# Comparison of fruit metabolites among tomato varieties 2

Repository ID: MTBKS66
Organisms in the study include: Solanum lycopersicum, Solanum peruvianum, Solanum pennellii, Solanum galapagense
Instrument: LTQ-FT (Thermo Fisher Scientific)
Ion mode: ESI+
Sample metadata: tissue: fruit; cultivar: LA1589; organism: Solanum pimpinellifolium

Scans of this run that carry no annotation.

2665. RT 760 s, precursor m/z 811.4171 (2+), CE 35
| m/z | rel. int. |
|---|---|
| 308.2751 | 29 |
| 657.7390 | 21 |
| 666.2299 | 142 |
| 667.0073 | 35 |
| 671.3828 | 42 |
| 680.2397 | 481 |
| 680.9747 | 152 |
| 723.0376 | 111 |
| 728.1494 | 54 |
| 736.4474 | 208 |
| 737.0714 | 999 |
| 738.0372 | 54 |
| 788.5432 | 213 |
| 793.7911 | 122 |
| 794.6490 | 29 |
| 802.0451 | 46 |
| 995.4519 | 52 |
| 1065.5537 | 42 |
| 1066.5392 | 60 |
| 1067.4861 | 24 |
| 1164.5328 | 87 |
| 1165.5254 | 207 |
| 1166.5316 | 63 |
| 1221.5033 | 32 |
| 1222.5344 | 76 |
| 1223.5675 | 31 |

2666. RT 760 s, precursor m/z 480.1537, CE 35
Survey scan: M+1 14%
| m/z | rel. int. |
|---|---|
| 153.0514 | 86 |
| 167.1689 | 188 |
| 179.1916 | 77 |
| 181.2012 | 21 |
| 197.0299 | 999 |
| 284.0692 | 50 |
| 317.9406 | 196 |
| 358.9224 | 41 |

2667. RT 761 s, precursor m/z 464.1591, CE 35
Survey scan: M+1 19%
| m/z | rel. int. |
|---|---|
| 137.1592 | 235 |
| 151.0571 | 164 |
| 181.0573 | 999 |
| 252.1177 | 48 |
| 284.0971 | 41 |
| 301.8550 | 288 |
| 342.3206 | 25 |
| 342.9349 | 35 |
| 446.0469 | 24 |

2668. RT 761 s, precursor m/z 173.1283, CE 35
| m/z | rel. int. |
|---|---|
| 81.0804 | 22 |
| 90.0345 | 22 |
| 99.1003 | 28 |
| 114.8473 | 48 |
| 117.0030 | 101 |
| 127.0513 | 158 |
| 129.0273 | 70 |
| 132.1039 | 999 |
| 137.1672 | 65 |
| 143.0480 | 92 |
| 144.1144 | 65 |
| 145.1578 | 341 |
| 149.8567 | 52 |
| 151.9919 | 803 |
| 155.0735 | 967 |
| 156.1052 | 219 |
| 157.1841 | 23 |
| 161.1337 | 174 |
| 164.1285 | 525 |
| 164.8761 | 111 |

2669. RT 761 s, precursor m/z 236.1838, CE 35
| m/z | rel. int. |
|---|---|
| 86.1009 | 999 |
| 87.0932 | 579 |
| 166.1267 | 106 |

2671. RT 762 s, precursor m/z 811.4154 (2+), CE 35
| m/z | rel. int. |
|---|---|
| 308.2834 | 24 |
| 538.2899 | 20 |
| 666.1591 | 102 |
| 666.9793 | 68 |
| 679.8296 | 91 |
| 680.4819 | 507 |
| 681.4441 | 26 |
| 722.7321 | 109 |
| 723.4619 | 37 |
| 728.0888 | 68 |
| 736.7667 | 999 |
| 737.3784 | 286 |
| 738.0909 | 47 |
| 788.5306 | 189 |
| 789.4169 | 24 |
| 793.6325 | 119 |
| 794.5128 | 26 |
| 802.0869 | 41 |
| 994.3293 | 24 |
| 995.4460 | 37 |
| 1065.4397 | 47 |
| 1066.4282 | 65 |
| 1164.4706 | 64 |
| 1165.5190 | 176 |
| 1166.5322 | 67 |
| 1221.7031 | 29 |
| 1222.5691 | 67 |
| 1223.5193 | 32 |

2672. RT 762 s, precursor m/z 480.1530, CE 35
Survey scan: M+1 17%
| m/z | rel. int. |
|---|---|
| 152.9973 | 75 |
| 167.1630 | 178 |
| 179.1111 | 83 |
| 197.0612 | 999 |
| 284.0701 | 45 |
| 317.9293 | 187 |
| 359.0164 | 40 |

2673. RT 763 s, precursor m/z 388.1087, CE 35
| m/z | rel. int. |
|---|---|
| 122.0436 | 80 |
| 148.0378 | 25 |
| 160.0637 | 69 |
| 178.1296 | 591 |
| 225.9562 | 417 |
| 284.0036 | 80 |
| 321.8267 | 23 |
| 340.0583 | 999 |
| 370.2985 | 51 |

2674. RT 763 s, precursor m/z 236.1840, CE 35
| m/z | rel. int. |
|---|---|
| 151.0604 | 113 |
| 162.1800 | 21 |
| 166.1375 | 999 |
| 200.0486 | 75 |
| 208.1706 | 44 |
| 218.0935 | 56 |
| 219.2750 | 94 |
| 226.8754 | 87 |
| 227.7510 | 77 |

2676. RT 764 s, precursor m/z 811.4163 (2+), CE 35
| m/z | rel. int. |
|---|---|
| 308.1780 | 30 |
| 666.2076 | 126 |
| 667.0970 | 39 |
| 679.7768 | 85 |
| 680.4639 | 554 |
| 722.7421 | 137 |
| 723.4388 | 43 |
| 728.1248 | 74 |
| 736.7792 | 999 |
| 737.4180 | 288 |
| 738.0663 | 31 |
| 788.4966 | 200 |
| 793.2457 | 37 |
| 794.0375 | 87 |
| 801.7814 | 27 |
| 994.4099 | 28 |
| 995.3995 | 37 |
| 1065.5234 | 32 |
| 1066.4832 | 65 |
| 1164.5199 | 84 |
| 1165.5298 | 183 |
| 1166.4657 | 57 |
| 1221.4974 | 32 |
| 1222.5824 | 99 |

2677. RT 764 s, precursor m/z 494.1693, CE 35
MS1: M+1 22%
| m/z | rel. int. |
|---|---|
| 149.0264 | 26 |
| 167.0408 | 98 |
| 181.1468 | 78 |
| 211.1344 | 999 |
| 284.1627 | 22 |
| 331.8254 | 212 |

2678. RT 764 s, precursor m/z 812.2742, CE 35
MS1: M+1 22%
| m/z | rel. int. |
|---|---|
| 308.1024 | 429 |
| 358.8417 | 21 |
| 488.0831 | 177 |
| 632.0486 | 53 |
| 650.0489 | 161 |
| 666.6653 | 137 |
| 667.5642 | 42 |
| 680.2278 | 292 |
| 681.0291 | 518 |
| 682.0095 | 45 |
| 683.2401 | 29 |
| 722.8369 | 67 |
| 723.6559 | 144 |
| 727.6833 | 20 |
| 728.7205 | 69 |
| 729.4579 | 24 |
| 736.6979 | 390 |
| 737.3229 | 999 |
| 738.0253 | 382 |
| 789.0605 | 287 |
| 794.1616 | 123 |
| 795.0154 | 51 |
| 802.6140 | 93 |

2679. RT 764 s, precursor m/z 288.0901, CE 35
| m/z | rel. int. |
|---|---|
| 167.0535 | 999 |
| 225.9851 | 33 |
| 228.0102 | 23 |
| 252.0635 | 22 |
| 269.9954 | 64 |
| 271.2423 | 36 |
| 279.9337 | 21 |

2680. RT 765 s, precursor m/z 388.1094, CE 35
| m/z | rel. int. |
|---|---|
| 122.0717 | 123 |
| 160.1176 | 59 |
| 178.1155 | 658 |
| 225.9255 | 404 |
| 284.0631 | 43 |
| 340.0771 | 999 |
| 370.1324 | 20 |

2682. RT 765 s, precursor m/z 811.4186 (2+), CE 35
| m/z | rel. int. |
|---|---|
| 538.2714 | 20 |
| 665.7429 | 57 |
| 666.5397 | 155 |
| 680.2385 | 523 |
| 681.0414 | 198 |
| 682.3227 | 22 |
| 722.9970 | 203 |
| 728.4875 | 56 |
| 736.7891 | 999 |
| 737.5577 | 357 |
| 788.3013 | 223 |
| 788.9609 | 108 |
| 793.5721 | 134 |
| 801.7740 | 27 |
| 802.4299 | 28 |
| 994.5538 | 39 |
| 995.5710 | 31 |
| 1065.4148 | 41 |
| 1066.4536 | 90 |
| 1067.5444 | 26 |
| 1164.6573 | 120 |
| 1165.5421 | 188 |
| 1166.5698 | 60 |
| 1221.5189 | 36 |
| 1222.5813 | 80 |
| 1223.5188 | 41 |
| 1359.5961 | 25 |

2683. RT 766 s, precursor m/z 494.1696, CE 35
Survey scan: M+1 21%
| m/z | rel. int. |
|---|---|
| 167.1023 | 80 |
| 181.1658 | 70 |
| 211.0424 | 999 |
| 284.0793 | 26 |
| 331.7758 | 253 |

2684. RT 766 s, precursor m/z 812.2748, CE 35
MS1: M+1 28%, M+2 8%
| m/z | rel. int. |
|---|---|
| 308.0743 | 301 |
| 487.9719 | 113 |
| 632.0475 | 38 |
| 650.1562 | 95 |
| 666.2491 | 42 |
| 666.9841 | 103 |
| 680.2502 | 206 |
| 680.8567 | 282 |
| 681.4755 | 89 |
| 722.7700 | 34 |
| 723.5949 | 154 |
| 728.5588 | 53 |
| 736.6797 | 282 |
| 737.4375 | 999 |
| 738.4166 | 43 |
| 789.0058 | 208 |
| 794.1556 | 99 |
| 802.4323 | 33 |
| 803.0640 | 37 |

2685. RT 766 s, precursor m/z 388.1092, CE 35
| m/z | rel. int. |
|---|---|
| 122.1219 | 99 |
| 148.0694 | 21 |
| 160.1335 | 77 |
| 178.1213 | 684 |
| 225.9591 | 370 |
| 284.1708 | 57 |
| 340.0593 | 999 |

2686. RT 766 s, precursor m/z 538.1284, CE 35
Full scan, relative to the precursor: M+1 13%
| m/z | rel. int. |
|---|---|
| 231.0970 | 73 |
| 306.1608 | 136 |
| 317.1553 | 43 |
| 334.0196 | 999 |
| 409.0422 | 611 |
| 520.1840 | 85 |

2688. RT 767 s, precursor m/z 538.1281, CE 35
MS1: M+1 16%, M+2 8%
| m/z | rel. int. |
|---|---|
| 231.1809 | 69 |
| 306.0416 | 136 |
| 317.0542 | 63 |
| 334.0512 | 999 |
| 408.9822 | 665 |
| 520.1123 | 102 |

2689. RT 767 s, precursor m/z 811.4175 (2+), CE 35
| m/z | rel. int. |
|---|---|
| 308.2549 | 22 |
| 538.4117 | 25 |
| 666.1512 | 122 |
| 667.0250 | 41 |
| 680.2411 | 462 |
| 680.9620 | 140 |
| 722.8919 | 153 |
| 727.6592 | 46 |
| 728.4653 | 32 |
| 736.7501 | 999 |
| 737.4745 | 287 |
| 788.5246 | 216 |
| 793.7368 | 85 |
| 794.5510 | 21 |
| 802.0954 | 42 |
| 995.4040 | 31 |
| 1065.4856 | 44 |
| 1066.5049 | 64 |
| 1164.4775 | 100 |
| 1165.5289 | 165 |
| 1166.6420 | 48 |
| 1221.6941 | 41 |
| 1222.6455 | 65 |

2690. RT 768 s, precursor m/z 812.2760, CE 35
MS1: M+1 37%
| m/z | rel. int. |
|---|---|
| 308.1383 | 380 |
| 470.0276 | 26 |
| 487.9631 | 132 |
| 632.1220 | 53 |
| 650.0743 | 113 |
| 666.1881 | 52 |
| 666.9352 | 128 |
| 680.1967 | 236 |
| 680.9553 | 450 |
| 681.8911 | 29 |
| 723.3736 | 157 |
| 728.3643 | 25 |
| 729.0713 | 25 |
| 736.7841 | 407 |
| 737.6374 | 999 |
| 789.0143 | 261 |
| 790.0042 | 30 |
| 793.8120 | 46 |
| 794.4870 | 70 |
| 802.5969 | 88 |

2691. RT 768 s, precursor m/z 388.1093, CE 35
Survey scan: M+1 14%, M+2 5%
| m/z | rel. int. |
|---|---|
| 122.1033 | 83 |
| 148.1521 | 52 |
| 160.1178 | 99 |
| 178.0457 | 686 |
| 226.0048 | 378 |
| 284.1771 | 43 |
| 340.0656 | 999 |
| 370.2449 | 35 |

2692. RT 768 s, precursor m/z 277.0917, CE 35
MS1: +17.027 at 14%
| m/z | rel. int. |
|---|---|
| 87.0652 | 42 |
| 115.0655 | 999 |
| 235.2573 | 42 |
| 259.0485 | 83 |

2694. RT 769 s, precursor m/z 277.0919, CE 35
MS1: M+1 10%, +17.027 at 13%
| m/z | rel. int. |
|---|---|
| 115.1111 | 999 |
| 235.1520 | 25 |
| 259.1584 | 37 |

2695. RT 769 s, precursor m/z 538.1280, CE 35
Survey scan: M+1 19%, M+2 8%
| m/z | rel. int. |
|---|---|
| 231.0902 | 77 |
| 306.0516 | 131 |
| 317.1687 | 54 |
| 334.0301 | 999 |
| 409.1053 | 589 |
| 520.1315 | 118 |

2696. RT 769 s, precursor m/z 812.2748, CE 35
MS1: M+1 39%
| m/z | rel. int. |
|---|---|
| 308.1694 | 397 |
| 470.0679 | 23 |
| 487.9330 | 117 |
| 632.1462 | 38 |
| 650.0753 | 73 |
| 666.6442 | 101 |
| 680.2700 | 217 |
| 680.9741 | 336 |
| 682.5712 | 22 |
| 722.8398 | 43 |
| 723.6992 | 121 |
| 728.5704 | 26 |
| 736.6859 | 275 |
| 737.4496 | 999 |
| 738.3939 | 46 |
| 788.8330 | 169 |
| 789.6527 | 64 |
| 794.0959 | 74 |
| 794.9792 | 47 |
| 802.7914 | 91 |

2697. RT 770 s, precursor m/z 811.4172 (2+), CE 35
| m/z | rel. int. |
|---|---|
| 308.2710 | 25 |
| 456.1644 | 21 |
| 666.1761 | 105 |
| 666.9692 | 33 |
| 680.1721 | 343 |
| 680.9572 | 168 |
| 722.7031 | 108 |
| 723.4794 | 43 |
| 728.0743 | 60 |
| 736.7560 | 999 |
| 737.4658 | 265 |
| 788.7551 | 201 |
| 793.2812 | 50 |
| 794.0201 | 70 |
| 801.9940 | 22 |
| 994.5178 | 29 |
| 995.5411 | 20 |
| 1065.5092 | 37 |
| 1066.5540 | 71 |
| 1164.5371 | 64 |
| 1165.4954 | 174 |
| 1166.3689 | 50 |
| 1221.5486 | 36 |
| 1222.4952 | 73 |

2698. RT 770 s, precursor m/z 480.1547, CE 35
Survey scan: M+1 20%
| m/z | rel. int. |
|---|---|
| 153.0823 | 81 |
| 167.1223 | 171 |
| 179.1516 | 70 |
| 197.1712 | 999 |
| 284.1757 | 46 |
| 318.0436 | 186 |
| 358.9608 | 21 |

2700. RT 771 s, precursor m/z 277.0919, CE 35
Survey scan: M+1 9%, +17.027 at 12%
| m/z | rel. int. |
|---|---|
| 87.1021 | 49 |
| 115.0396 | 999 |

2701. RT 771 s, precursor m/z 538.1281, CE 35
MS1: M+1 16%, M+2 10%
| m/z | rel. int. |
|---|---|
| 231.1653 | 79 |
| 306.0251 | 135 |
| 317.0151 | 62 |
| 333.9937 | 999 |
| 409.0148 | 628 |
| 520.1326 | 96 |

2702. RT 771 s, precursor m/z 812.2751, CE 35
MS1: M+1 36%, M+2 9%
| m/z | rel. int. |
|---|---|
| 233.2081 | 26 |
| 308.1251 | 765 |
| 359.0643 | 27 |
| 439.1963 | 20 |
| 456.1205 | 22 |
| 470.1455 | 50 |
| 488.0076 | 305 |
| 632.1367 | 68 |
| 650.0316 | 198 |
| 666.1901 | 70 |
| 666.8039 | 110 |
| 667.4634 | 46 |
| 672.1651 | 30 |
| 679.9439 | 108 |
| 680.9025 | 701 |
| 682.9214 | 22 |
| 723.2397 | 172 |
| 723.9084 | 49 |
| 728.7097 | 91 |
| 736.6938 | 417 |
| 737.3342 | 999 |
| 737.9536 | 292 |
| 789.0127 | 314 |
| 790.0869 | 26 |
| 793.7914 | 68 |
| 794.4611 | 98 |
| 802.5861 | 102 |

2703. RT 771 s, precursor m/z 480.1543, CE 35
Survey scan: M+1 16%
| m/z | rel. int. |
|---|---|
| 153.1546 | 64 |
| 167.1557 | 152 |
| 179.1580 | 70 |
| 197.0796 | 999 |
| 284.1388 | 44 |
| 317.8488 | 256 |

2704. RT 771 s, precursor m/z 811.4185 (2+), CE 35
| m/z | rel. int. |
|---|---|
| 456.1404 | 24 |
| 657.6522 | 21 |
| 665.8937 | 41 |
| 666.5739 | 140 |
| 672.1038 | 23 |
| 680.2360 | 444 |
| 680.9896 | 154 |
| 722.7444 | 123 |
| 723.4494 | 44 |
| 727.7084 | 41 |
| 728.4734 | 37 |
| 736.7767 | 999 |
| 737.4872 | 347 |
| 788.4950 | 255 |
| 793.2342 | 48 |
| 793.8842 | 64 |
| 794.5268 | 23 |
| 801.7831 | 35 |
| 995.4379 | 33 |
| 1065.4963 | 50 |
| 1066.4529 | 74 |
| 1164.4729 | 89 |
| 1165.4912 | 201 |
| 1166.5789 | 71 |
| 1221.6548 | 35 |
| 1222.5787 | 99 |
| 1223.5569 | 25 |

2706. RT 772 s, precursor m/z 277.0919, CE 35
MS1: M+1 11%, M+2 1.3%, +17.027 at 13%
| m/z | rel. int. |
|---|---|
| 87.0522 | 44 |
| 115.0120 | 999 |

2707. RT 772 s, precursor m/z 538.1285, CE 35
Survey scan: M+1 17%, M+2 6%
| m/z | rel. int. |
|---|---|
| 231.1311 | 70 |
| 306.1406 | 141 |
| 317.0967 | 62 |
| 334.0421 | 999 |
| 409.0071 | 656 |
| 520.2473 | 112 |

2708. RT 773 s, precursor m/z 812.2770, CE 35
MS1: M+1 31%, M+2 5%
| m/z | rel. int. |
|---|---|
| 233.0134 | 20 |
| 308.1699 | 831 |
| 470.0759 | 47 |
| 487.9800 | 374 |
| 521.0404 | 22 |
| 632.1326 | 88 |
| 650.0540 | 210 |
| 666.2634 | 57 |
| 667.0175 | 85 |
| 680.6413 | 528 |
| 681.5595 | 130 |
| 683.0134 | 36 |
| 723.3064 | 139 |
| 724.0076 | 36 |
| 728.4760 | 83 |
| 736.7394 | 411 |
| 737.5227 | 999 |
| 789.0318 | 223 |
| 794.2430 | 113 |
| 802.6107 | 74 |

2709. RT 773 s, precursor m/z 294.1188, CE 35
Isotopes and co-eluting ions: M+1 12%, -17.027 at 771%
| m/z | rel. int. |
|---|---|
| 129.1467 | 207 |
| 172.8582 | 29 |
| 229.9004 | 34 |
| 231.1627 | 83 |
| 249.0055 | 999 |
| 276.1438 | 182 |
| 277.1918 | 96 |
| 284.7361 | 30 |

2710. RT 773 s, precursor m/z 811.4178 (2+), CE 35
| m/z | rel. int. |
|---|---|
| 308.2949 | 23 |
| 456.2195 | 24 |
| 666.2606 | 110 |
| 666.9079 | 45 |
| 671.8261 | 21 |
| 679.8223 | 99 |
| 680.4726 | 460 |
| 681.3779 | 33 |
| 722.9128 | 166 |
| 727.9343 | 63 |
| 736.7802 | 999 |
| 737.4820 | 298 |
| 788.3235 | 158 |
| 788.9506 | 55 |
| 793.3731 | 47 |
| 793.9785 | 60 |
| 802.0988 | 49 |
| 994.4983 | 26 |
| 995.5048 | 30 |
| 1065.5892 | 53 |
| 1066.5066 | 71 |
| 1164.5281 | 72 |
| 1165.6021 | 156 |
| 1166.5958 | 48 |
| 1221.4150 | 26 |
| 1222.4656 | 41 |
| 1223.5881 | 34 |

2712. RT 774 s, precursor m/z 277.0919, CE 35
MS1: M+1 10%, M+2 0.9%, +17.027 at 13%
| m/z | rel. int. |
|---|---|
| 87.0427 | 52 |
| 115.0521 | 999 |

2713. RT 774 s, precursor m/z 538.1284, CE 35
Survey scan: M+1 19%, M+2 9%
| m/z | rel. int. |
|---|---|
| 231.0883 | 83 |
| 306.0978 | 137 |
| 317.0037 | 62 |
| 334.0005 | 999 |
| 409.0026 | 636 |
| 520.1603 | 116 |

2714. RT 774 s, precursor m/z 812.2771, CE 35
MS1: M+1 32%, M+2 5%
| m/z | rel. int. |
|---|---|
| 308.1113 | 838 |
| 358.8326 | 30 |
| 456.3348 | 25 |
| 470.2674 | 51 |
| 488.0788 | 320 |
| 632.1441 | 87 |
| 650.1402 | 194 |
| 666.5822 | 177 |
| 667.4968 | 41 |
| 679.9216 | 143 |
| 680.7130 | 533 |
| 681.4597 | 96 |
| 682.6422 | 21 |
| 722.5937 | 67 |
| 723.5735 | 122 |
| 728.5358 | 75 |
| 736.6529 | 354 |
| 737.3275 | 999 |
| 737.9979 | 311 |
| 788.8467 | 253 |
| 789.6043 | 73 |
| 793.8173 | 40 |
| 794.5283 | 109 |
| 802.3746 | 58 |
| 803.1509 | 43 |

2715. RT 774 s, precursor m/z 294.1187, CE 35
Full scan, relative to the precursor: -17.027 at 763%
| m/z | rel. int. |
|---|---|
| 129.0996 | 355 |
| 147.1794 | 33 |
| 173.1878 | 36 |
| 230.0458 | 25 |
| 231.2499 | 166 |
| 249.0900 | 999 |
| 276.1630 | 125 |
| 277.1722 | 242 |
| 284.9608 | 68 |

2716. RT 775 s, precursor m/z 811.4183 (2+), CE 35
| m/z | rel. int. |
|---|---|
| 308.1722 | 28 |
| 666.2495 | 109 |
| 667.0461 | 42 |
| 680.1911 | 538 |
| 680.9741 | 140 |
| 722.7326 | 116 |
| 723.5253 | 56 |
| 727.7044 | 35 |
| 728.4695 | 40 |
| 736.7215 | 999 |
| 737.5603 | 286 |
| 788.4994 | 247 |
| 793.5929 | 114 |
| 794.4453 | 28 |
| 801.9340 | 38 |
| 995.3477 | 37 |
| 1065.4152 | 46 |
| 1066.4189 | 78 |
| 1164.5173 | 96 |
| 1165.5227 | 168 |
| 1166.4880 | 56 |
| 1221.6433 | 40 |
| 1222.5446 | 48 |
| 1223.5568 | 27 |

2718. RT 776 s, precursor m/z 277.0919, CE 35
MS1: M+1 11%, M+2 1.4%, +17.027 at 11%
| m/z | rel. int. |
|---|---|
| 87.1471 | 46 |
| 115.0320 | 999 |

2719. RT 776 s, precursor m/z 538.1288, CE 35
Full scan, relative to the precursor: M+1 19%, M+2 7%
| m/z | rel. int. |
|---|---|
| 231.0785 | 68 |
| 306.1441 | 142 |
| 317.0689 | 62 |
| 334.0741 | 999 |
| 408.9819 | 658 |
| 520.1577 | 135 |

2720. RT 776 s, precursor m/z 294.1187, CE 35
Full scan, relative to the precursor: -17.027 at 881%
| m/z | rel. int. |
|---|---|
| 84.1177 | 78 |
| 97.0692 | 20 |
| 130.0702 | 70 |
| 147.1482 | 110 |
| 165.2049 | 26 |
| 169.9665 | 26 |
| 173.0698 | 66 |
| 204.9919 | 59 |
| 208.9394 | 25 |
| 218.1126 | 44 |
| 230.1362 | 86 |
| 231.1847 | 667 |
| 235.0979 | 23 |
| 249.0522 | 999 |
| 261.9686 | 32 |
| 266.0475 | 47 |
| 271.8191 | 31 |
| 276.2883 | 399 |
| 277.1714 | 529 |
| 278.8492 | 86 |
| 285.1502 | 157 |

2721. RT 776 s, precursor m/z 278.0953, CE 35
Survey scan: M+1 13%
| m/z | rel. int. |
|---|---|
| 86.9990 | 22 |
| 115.0290 | 599 |
| 116.1038 | 518 |
| 122.1165 | 56 |
| 157.0655 | 68 |
| 174.1212 | 85 |
| 189.1009 | 46 |
| 198.0387 | 23 |
| 202.1718 | 24 |
| 232.0462 | 220 |
| 234.2864 | 30 |
| 235.2429 | 45 |
| 236.2683 | 27 |
| 242.0799 | 21 |
| 250.1888 | 72 |
| 260.0442 | 999 |
| 261.0271 | 37 |
| 268.9841 | 51 |

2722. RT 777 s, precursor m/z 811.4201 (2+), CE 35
| m/z | rel. int. |
|---|---|
| 308.2529 | 22 |
| 666.2538 | 86 |
| 666.8897 | 22 |
| 680.2522 | 392 |
| 681.0587 | 79 |
| 723.0347 | 121 |
| 728.1633 | 43 |
| 736.8802 | 999 |
| 737.8801 | 39 |
| 788.3051 | 119 |
| 788.9619 | 46 |
| 793.5380 | 82 |
| 794.3962 | 24 |
| 802.0724 | 28 |
| 995.5198 | 22 |
| 1065.5170 | 32 |
| 1066.5194 | 52 |
| 1164.6520 | 73 |
| 1165.5585 | 100 |
| 1166.6281 | 30 |
| 1221.5410 | 28 |
| 1222.5369 | 62 |

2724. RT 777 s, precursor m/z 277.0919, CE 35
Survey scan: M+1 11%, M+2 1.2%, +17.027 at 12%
| m/z | rel. int. |
|---|---|
| 87.0935 | 44 |
| 115.0667 | 999 |

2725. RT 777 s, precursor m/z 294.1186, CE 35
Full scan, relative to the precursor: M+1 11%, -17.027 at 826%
| m/z | rel. int. |
|---|---|
| 129.1439 | 561 |
| 130.1401 | 31 |
| 173.1617 | 33 |
| 230.0303 | 47 |
| 231.1922 | 194 |
| 249.1848 | 999 |
| 267.1385 | 27 |
| 275.2767 | 30 |
| 276.1574 | 147 |
| 277.2766 | 246 |
| 285.2747 | 41 |
